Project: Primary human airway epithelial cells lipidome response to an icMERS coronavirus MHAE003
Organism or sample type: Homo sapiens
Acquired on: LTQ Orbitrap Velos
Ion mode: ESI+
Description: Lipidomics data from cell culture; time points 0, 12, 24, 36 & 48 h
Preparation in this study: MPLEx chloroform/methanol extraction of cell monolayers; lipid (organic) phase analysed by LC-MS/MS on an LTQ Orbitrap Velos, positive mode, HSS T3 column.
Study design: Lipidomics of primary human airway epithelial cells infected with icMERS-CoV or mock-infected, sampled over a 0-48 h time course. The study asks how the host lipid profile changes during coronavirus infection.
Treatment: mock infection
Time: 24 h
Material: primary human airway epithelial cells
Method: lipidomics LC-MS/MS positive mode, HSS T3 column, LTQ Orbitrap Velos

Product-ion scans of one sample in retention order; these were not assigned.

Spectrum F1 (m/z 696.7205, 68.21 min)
strong (>30%): 678.9029
medium (5-30%): 408.6583 579.8476 631.9526 638.9250 660.9806 661.9663 663.0062 677.9239 679.9443
weak (<5%): 350.7258 425.8470 468.6933 482.7764 566.6965 578.9108 594.7972 608.8154 633.9836 636.8925 643.9488 650.6816

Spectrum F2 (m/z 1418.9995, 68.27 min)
strong (>30%): 457.4743 659.7855 790.1534 813.9979 814.8652 815.7859 826.7397 837.9705 853.7911 858.0977 861.9192 872.7399 1050.9979 1064.3944 1109.4705 1194.2523 1244.5020 1335.5856 1339.7411 1400.8518 1401.5286 1402.3898

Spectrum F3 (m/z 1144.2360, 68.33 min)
strong (>30%): 552.7770 592.8196
medium (5-30%): 487.5712 515.6908 540.6571 541.5709 555.6575 557.5799 559.7110 566.8308 578.7990 583.5859 593.6449 891.9291 1126.4001
weak (<5%): 539.6892 567.5676 568.6436 582.6217 585.7588 1084.3853 1112.2534

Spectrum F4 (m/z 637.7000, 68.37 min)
strong (>30%): 619.6580
medium (5-30%): 97.1009 314.3417 315.3467 581.6016 618.6871
weak (<5%): 111.1172 123.1176 267.2715 268.2735 281.2815 296.3346 323.3290 325.3677 338.3449 352.3932 370.4029 371.4041 524.5637 554.6126 607.6717 609.6722

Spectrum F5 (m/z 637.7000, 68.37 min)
strong (>30%): 619.8592
medium (5-30%): 581.6056 602.8149 607.7904 618.8818 620.8426
weak (<5%): 591.8184 595.8842 605.8408 609.8992

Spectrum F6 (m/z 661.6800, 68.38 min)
strong (>30%): 605.7748 643.8876
medium (5-30%): 603.8527 604.8602 619.9314 625.9146 642.9113 644.8600
weak (<5%): 165.2027 191.2317 479.7122 493.7457 521.6348 535.7423 549.7971 563.8247 577.8016 585.7681 591.9314 601.8694 615.9185 629.9374

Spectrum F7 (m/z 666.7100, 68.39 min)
strong (>30%): 630.8752 631.8455 648.8834 649.8546
medium (5-30%): 203.1613 311.3779 592.9164 594.8463 595.8227 605.9031 606.8119 610.6786 613.7954 620.8833 632.9076 648.0158
weak (<5%): 204.1071 366.4023 602.7950 603.8925 608.8904 609.9464

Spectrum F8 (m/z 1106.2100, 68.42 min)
strong (>30%): 552.6076 553.6110 554.6143
weak (<5%): 296.3305 297.3352

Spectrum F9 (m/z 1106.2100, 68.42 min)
strong (>30%): 552.8132 553.7968 554.7566
weak (<5%): 555.4201

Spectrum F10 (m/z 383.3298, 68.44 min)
strong (>30%): 95.1329 151.0726 159.2048 183.2026 185.2256 197.2495 201.2263 253.3137 327.3929 366.4118
medium (5-30%): 149.1712 173.2233 240.1138 354.6524

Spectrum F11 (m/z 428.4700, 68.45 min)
strong (>30%): 339.3819 340.3854 358.3955 428.4741
medium (5-30%): 338.3782 341.3950 357.3925
weak (<5%): 326.3712 342.4000 356.3910 384.4464

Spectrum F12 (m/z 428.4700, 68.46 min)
strong (>30%): 356.7084 384.6932
medium (5-30%): 325.6686 359.4278 382.8416 383.6967
